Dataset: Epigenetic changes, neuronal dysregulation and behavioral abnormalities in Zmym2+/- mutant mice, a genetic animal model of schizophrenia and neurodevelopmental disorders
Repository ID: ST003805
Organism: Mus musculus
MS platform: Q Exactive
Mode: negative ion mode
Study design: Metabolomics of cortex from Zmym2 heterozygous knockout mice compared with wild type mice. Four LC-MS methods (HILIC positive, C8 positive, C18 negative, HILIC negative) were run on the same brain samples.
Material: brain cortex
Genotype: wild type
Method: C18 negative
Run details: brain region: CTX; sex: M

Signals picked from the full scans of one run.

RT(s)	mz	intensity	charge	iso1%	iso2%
229	96.960	2.1e7	-	-	-
232	96.960	2.2e7	-	-	-
242	96.960	2.0e7	-	-	-
250	96.960	2.0e7	-	-	-
252	96.960	1.9e7	-	-	-
252	96.960	1.9e7	-	-	-
254	96.960	2.0e7	-	-	-
256	96.960	2.0e7	-	-	-
258	96.960	2.0e7	-	-	-
266	96.960	2.0e7	-	-	-
267	96.960	2.0e7	-	-	-
272	96.960	1.8e7	-	-	-
275	96.960	1.8e7	-	-	-
280	96.960	1.8e7	-	-	-
282	96.960	1.9e7	-	-	-
287	96.960	1.8e7	1	0	-
289	96.960	1.7e7	-	-	-
290	96.960	1.9e7	-	-	-
294	96.960	1.7e7	-	-	-
299	96.960	1.7e7	-	-	-
303	96.960	1.7e7	-	-	-
304	96.960	1.6e7	-	-	-
306	96.960	1.6e7	-	-	-
311	96.960	1.6e7	-	-	-
312	96.960	1.6e7	-	-	-
316	96.960	1.7e7	-	-	-
323	96.960	1.7e7	-	-	-
324	96.960	1.6e7	-	-	-
328	96.960	1.7e7	-	-	-
335	96.960	1.6e7	-	-	-
337	96.960	1.6e7	-	-	-
341	96.960	1.5e7	-	-	-
350	96.960	1.6e7	-	-	-
353	96.960	1.5e7	-	-	-
357	96.960	1.6e7	-	-	-
364	96.960	1.5e7	-	-	-
368	96.960	1.6e7	-	-	-
377	96.960	1.6e7	1	0	5
387	96.960	1.6e7	-	-	-
389	96.960	1.5e7	-	-	-
394	96.960	1.5e7	-	-	-
399	96.960	1.4e7	-	-	-
403	96.960	1.4e7	1	0	5
405	96.960	1.5e7	-	-	-
407	96.960	1.5e7	-	-	-
409	96.960	1.4e7	-	-	-
413	96.960	1.4e7	1	0	-
417	96.960	1.4e7	-	-	-
420	96.960	1.5e7	-	-	-
422	96.960	1.4e7	-	-	-
425	96.960	1.4e7	-	-	-
427	96.960	1.4e7	-	-	-
429	96.960	1.3e7	-	-	-
434	96.960	1.4e7	-	-	-
435	96.960	1.3e7	-	-	-
441	146.966	6.9e6	-	-	-
446	96.960	1.4e7	-	-	-
455	96.960	1.4e7	-	-	-
455	146.966	7.4e6	-	-	-
459	96.960	1.4e7	-	-	-
467	96.960	1.3e7	-	-	-
470	96.960	1.3e7	-	-	-
473	96.960	1.3e7	-	-	-
479	96.960	1.4e7	-	-	-
480	146.966	7.2e6	1	0	-
483	96.960	1.3e7	-	-	-
486	96.960	1.4e7	-	-	-
489	96.960	1.2e7	-	-	-
495	96.960	1.3e7	-	-	-
495	146.966	7.5e6	1	0	-
504	96.960	1.2e7	-	-	-
505	146.966	7.8e6	1	0	-
509	96.960	1.3e7	-	-	-
518	146.966	7.7e6	-	-	-
519	96.960	1.1e7	-	-	-
524	96.960	1.2e7	-	-	-
527	146.966	7.9e6	-	-	-
529	96.960	1.2e7	-	-	-
530	212.075	5.0e6	1	11	-
531	146.966	8.1e6	-	-	-
537	96.960	1.1e7	-	-	-
540	146.966	7.8e6	-	-	-
546	96.960	1.1e7	-	-	-
550	146.966	7.9e6	-	-	-
551	96.960	1.1e7	-	-	-
553	146.966	7.9e6	-	-	-
554	457.150	2.7e6	1	26	5
559	146.966	7.7e6	-	-	-
559	96.960	1.1e7	-	-	-
560	146.966	7.9e6	-	-	-
563	146.966	7.9e6	-	-	-
564	96.960	1.0e7	-	-	-
565	146.966	7.7e6	-	-	-
566	96.960	1.0e7	-	-	-
567	146.966	7.9e6	-	-	-
568	96.960	9.6e6	-	-	-
569	96.960	1.0e7	-	-	-
571	146.966	8.0e6	1	0	-
572	96.960	1.0e7	-	-	-
574	146.966	8.0e6	-	-	-
577	96.960	9.9e6	-	-	-
578	146.966	8.0e6	-	-	-
578	96.960	9.5e6	-	-	-
583	96.960	9.4e6	-	-	-
584	96.960	9.7e6	-	-	-
584	146.966	8.0e6	1	0	-
588	96.960	9.7e6	-	-	-
588	146.966	7.8e6	-	-	-
591	146.966	7.7e6	1	0	-
592	146.966	8.1e6	1	0	-
594	146.966	7.8e6	-	-	-
601	96.960	9.0e6	-	-	-
601	146.966	7.8e6	-	-	-
607	96.960	8.9e6	-	-	-
607	146.966	8.0e6	-	-	-
611	96.960	8.7e6	-	-	-
612	146.966	8.1e6	-	-	-
613	96.960	8.8e6	-	-	-
613	146.966	7.9e6	-	-	-
616	96.960	8.3e6	-	-	-
622	146.966	7.9e6	-	-	-
623	146.966	8.1e6	-	-	-
623	96.960	8.1e6	-	-	-
625	96.960	8.8e6	-	-	-
627	146.966	7.8e6	-	-	-
627	96.960	7.3e6	-	-	-
633	146.966	7.9e6	-	-	-
634	96.960	7.2e6	-	-	-
636	146.966	8.0e6	-	-	-
639	146.966	7.8e6	-	-	-
644	96.960	6.7e6	-	-	-
645	146.966	8.2e6	1	0	-
645	96.960	7.7e6	-	-	-
647	96.960	7.2e6	-	-	-
648	96.960	6.7e6	-	-	-
649	146.966	7.6e6	-	-	-
649	96.960	7.5e6	-	-	-
652	146.966	7.7e6	1	0	-
653	96.960	7.0e6	-	-	-
654	96.960	7.0e6	-	-	-
655	96.960	7.1e6	-	-	-
656	146.966	7.8e6	-	-	-
657	96.960	7.8e6	-	-	-
662	524.277	3.1e7	1	32	5
663	500.278	1.3e7	1	26	5
664	612.329	4.2e6	1	32	7
666	96.960	7.1e6	-	-	-
667	588.329	5.7e6	1	30	6
667	96.960	7.7e6	-	-	-
667	116.928	5.3e6	-	-	-
669	96.960	6.7e6	-	-	-
670	96.960	6.9e6	-	-	-
675	96.960	7.0e6	-	-	-
676	540.330	1.0e7	-	-	-
677	541.333	3.0e6	1	18	3
677	96.960	6.7e6	-	-	-
680	96.960	6.3e6	-	-	-
686	96.960	6.3e6	-	-	-
688	96.960	6.2e6	-	-	-
688	452.278	1.1e7	1	24	4
689	96.960	6.2e6	-	-	-
691	608.317	2.7e6	-	-	-
692	540.330	5.7e7	1	28	6
692	557.320	6.1e6	-	-	-
703	96.960	6.0e6	-	-	-
705	96.960	5.3e6	-	-	-
706	96.960	5.6e6	-	-	-
712	478.293	8.4e6	1	26	4
712	436.283	5.4e6	1	23	3
713	96.960	5.5e6	-	-	-
715	566.345	1.5e7	1	29	6
718	96.960	5.0e6	-	-	-
719	96.960	5.2e6	-	-	-
723	96.960	5.0e6	-	-	-
724	96.960	4.6e6	-	-	-
730	96.960	5.1e6	-	-	-
737	96.960	5.0e6	-	-	-
738	96.960	4.7e6	-	-	-
741	96.960	4.6e6	-	-	-
744	96.960	4.4e6	-	-	-
746	96.960	4.3e6	-	-	-
748	96.960	4.2e6	-	-	-
749	96.960	4.4e6	-	-	-
751	96.960	4.5e6	-	-	-
763	96.960	4.3e6	-	-	-
767	96.960	4.1e6	-	-	-
770	96.960	3.8e6	-	-	-
773	480.309	1.8e7	1	25	4
777	568.361	1.2e7	1	30	6
783	96.960	3.6e6	-	-	-
789	96.960	3.4e6	-	-	-
791	96.960	3.4e6	-	-	-
794	804.576	3.7e6	1	47	-
797	96.960	3.1e6	-	-	-
798	464.314	2.7e6	1	25	3
801	96.960	3.1e6	-	-	-
805	106.041	2.9e6	1	5	-
810	106.041	2.7e6	1	5	-
810	96.960	2.9e6	-	-	-
819	106.041	6.2e6	1	5	-
832	106.041	7.4e6	1	6	-
837	106.041	3.9e6	-	-	-
854	116.928	5.4e6	-	-	-
856	106.041	1.3e7	1	5	1
857	327.233	9.6e7	1	24	3
857	106.041	4.1e6	-	-	-
857	395.220	3.2e6	1	24	4
859	106.041	8.9e6	-	-	-
862	106.041	6.7e6	-	-	-
865	106.041	1.3e7	-	-	-
865	253.217	4.5e6	1	17	-
869	303.233	1.9e8	1	22	2
869	371.220	3.6e6	1	24	3
869	121.999	2.8e6	-	-	-
874	121.999	3.4e6	-	-	-
874	106.041	1.4e7	1	5	1
878	106.041	1.1e7	-	-	-
880	279.232	1.1e7	1	20	-
882	106.041	2.1e7	1	5	-
886	106.041	9.7e6	1	14	-
887	107.036	2.7e6	-	-	-
890	106.041	1.9e7	-	-	-
890	107.036	3.1e6	1	4	16
892	106.041	1.8e7	1	6	-
892	116.928	7.6e6	-	-	-
896	106.041	8.8e6	1	11	-
897	149.994	7.8e7	-	-	-
897	107.036	2.8e6	-	-	-
898	305.248	3.7e6	1	22	2
899	106.041	3.1e7	-	-	-
899	107.036	6.1e6	1	4	10
902	106.041	2.7e7	1	5	1
902	121.999	7.5e6	-	-	-
902	107.036	3.7e6	1	4	12
906	149.994	1.0e8	-	-	-
906	106.041	1.5e7	1	5	-
906	122.000	8.2e6	-	-	-
906	106.005	4.7e6	-	-	-
906	107.036	2.7e6	-	-	-
912	106.041	1.2e7	1	5	-
912	212.075	3.2e6	1	10	-
913	106.041	1.3e7	-	-	-
914	255.233	8.9e6	1	19	1
914	106.041	4.6e6	-	-	-
915	107.036	3.9e6	-	-	-
918	106.041	1.2e7	1	8	-
918	106.041	1.8e7	1	6	-
918	107.036	4.1e6	-	-	-
923	149.994	1.5e8	1	5	-
925	106.041	2.7e7	1	5	-
925	107.036	4.8e6	-	-	-
925	151.014	9.3e6	-	-	-
925	281.248	4.1e6	1	19	2
927	151.014	9.3e6	-	-	-
927	122.000	1.1e7	-	-	-
927	150.997	8.9e6	-	-	-
929	106.041	1.4e7	1	5	-
929	107.036	3.8e6	-	-	-
931	150.997	8.7e6	-	-	-
934	106.041	2.2e7	1	5	-
934	212.075	3.1e6	1	10	-
936	106.041	1.4e7	1	6	-
937	107.036	3.9e6	-	-	-
937	131.036	2.7e6	1	5	-
937	106.041	1.2e7	-	-	-
938	150.997	1.1e7	-	-	-
938	106.005	9.3e6	-	-	-
939	212.075	2.7e6	-	-	-
940	106.041	6.0e6	-	-	-
940	150.997	1.1e7	-	-	-
942	134.894	2.7e6	-	-	-
942	106.041	6.8e6	-	-	-
943	149.994	2.0e8	1	6	-
943	146.011	3.2e6	-	-	-
943	212.075	2.7e6	-	-	-
944	106.041	6.4e6	-	-	-
944	134.894	5.0e6	-	-	-
945	106.041	2.3e7	1	5	-
945	107.036	4.0e6	-	-	-
946	149.994	2.5e8	-	-	-
946	106.041	2.1e7	-	-	-
946	107.036	4.6e6	-	-	-
946	110.008	2.9e6	1	2	-
948	149.994	2.8e8	-	-	-
948	212.075	2.7e6	1	12	-
950	106.041	9.7e6	1	4	-
950	149.994	3.0e8	1	5	-
950	109.004	7.8e7	1	5	-
950	122.000	1.9e7	-	-	-
950	151.014	1.5e7	-	-	-
950	122.976	1.4e7	-	-	-
950	186.970	1.1e7	1	7	4
950	180.981	5.8e6	1	5	-
950	136.892	4.7e6	-	-	-
950	133.999	3.4e6	-	-	-
952	136.891	6.0e6	-	-	-
952	110.008	2.7e6	-	-	-
953	136.892	6.0e6	-	-	-
955	106.041	3.8e6	-	-	-
955	117.929	2.9e6	-	-	-
956	265.147	3.7e7	1	12	4
956	136.892	1.2e7	-	-	-
957	122.000	2.2e7	-	-	-
957	110.008	3.2e6	-	-	-
957	132.900	2.9e6	-	-	-
958	122.000	2.3e7	-	-	-
958	161.913	3.6e6	-	-	-
958	134.000	3.6e6	-	-	-
958	132.900	3.0e6	-	-	-
960	122.000	2.1e7	-	-	-
960	106.041	8.8e6	-	-	-
960	132.900	3.8e6	-	-	-
961	106.005	1.8e7	-	-	-
961	150.991	3.9e6	1	6	-
961	110.008	3.0e6	1	13	-
961	132.900	4.9e6	-	-	-
962	297.153	4.4e7	1	17	4
962	248.973	2.9e7	1	2	-
962	146.011	7.7e6	-	-	-
962	106.041	4.2e6	-	-	-
962	137.892	3.4e6	-	-	-
963	150.991	4.0e6	-	-	-
963	106.041	2.7e6	-	-	-
965	110.008	3.2e6	-	-	-
965	149.994	3.7e8	1	5	-
965	106.041	7.2e6	-	-	-
965	150.991	4.2e6	-	-	-
966	161.913	5.5e6	-	-	-
966	137.892	3.5e6	-	-	-
967	212.075	4.3e6	1	9	-
968	106.041	3.3e6	-	-	-
968	121.999	2.3e7	-	-	-
968	106.005	1.8e7	-	-	-
968	150.991	4.1e6	-	-	-
969	114.934	5.2e6	-	-	-
969	137.892	4.5e6	-	-	-
970	115.921	6.0e6	-	-	-
970	106.041	4.5e6	1	5	-
970	150.991	3.3e6	-	-	-
971	137.892	4.0e6	-	-	-
972	132.900	5.8e6	-	-	-
972	114.934	5.0e6	-	-	-
973	115.921	5.7e6	1	13	4
973	135.895	1.6e7	-	-	-
973	132.900	7.3e6	-	-	-
973	106.041	7.1e6	-	-	-
973	279.163	5.8e6	-	-	-
973	146.011	5.4e6	-	-	-
973	137.892	5.3e6	-	-	-
973	161.913	7.4e6	-	-	-
973	150.991	3.7e6	-	-	-
976	118.927	2.8e6	-	-	-
976	134.895	1.4e8	-	-	-
976	136.892	4.9e7	-	-	-
976	158.939	3.4e7	1	2	1
976	178.965	7.1e6	1	4	-
976	114.934	6.2e6	-	-	-
976	159.939	3.7e6	1	10	-
976	100.933	3.7e6	-	-	-
976	150.991	3.2e6	-	-	-
976	134.000	2.9e6	-	-	-
978	311.168	1.0e8	1	19	4
978	106.005	1.4e7	-	-	-
978	212.075	5.2e6	-	-	-
978	146.011	4.7e6	-	-	-
979	151.014	1.3e7	-	-	-
979	132.900	6.7e6	-	-	-
979	150.991	3.1e6	1	6	-
979	118.927	2.8e6	-	-	-
979	137.892	5.4e6	-	-	-
980	116.928	1.3e8	-	-	-
980	117.929	1.5e7	-	-	-
980	325.184	5.0e7	-	-	-
980	293.179	6.4e6	-	-	-
980	212.075	3.9e6	-	-	-
981	121.999	2.0e7	-	-	-
982	121.999	1.5e7	-	-	-
982	106.041	4.7e6	-	-	-
985	121.999	1.4e7	-	-	-
985	161.913	3.3e6	-	-	-
985	326.187	9.1e6	-	-	-
985	283.264	7.4e6	1	16	-
985	132.900	5.0e6	-	-	-
985	137.892	3.4e6	-	-	-
985	106.041	2.8e6	-	-	-
986	212.075	3.1e6	-	-	-
986	151.014	8.9e6	-	-	-
986	146.011	3.5e6	-	-	-
986	137.892	3.4e6	-	-	-
987	106.041	5.7e6	-	-	-
989	212.075	6.1e6	1	10	-
989	131.036	3.0e6	-	-	-
990	106.005	1.2e7	-	-	-
990	106.041	7.8e6	-	-	-
990	132.900	6.1e6	-	-	-
990	134.000	3.2e6	-	-	-
990	121.999	1.7e7	-	-	-
990	137.892	4.2e6	-	-	-
990	150.991	2.8e6	-	-	-
990	339.199	9.0e6	1	22	-
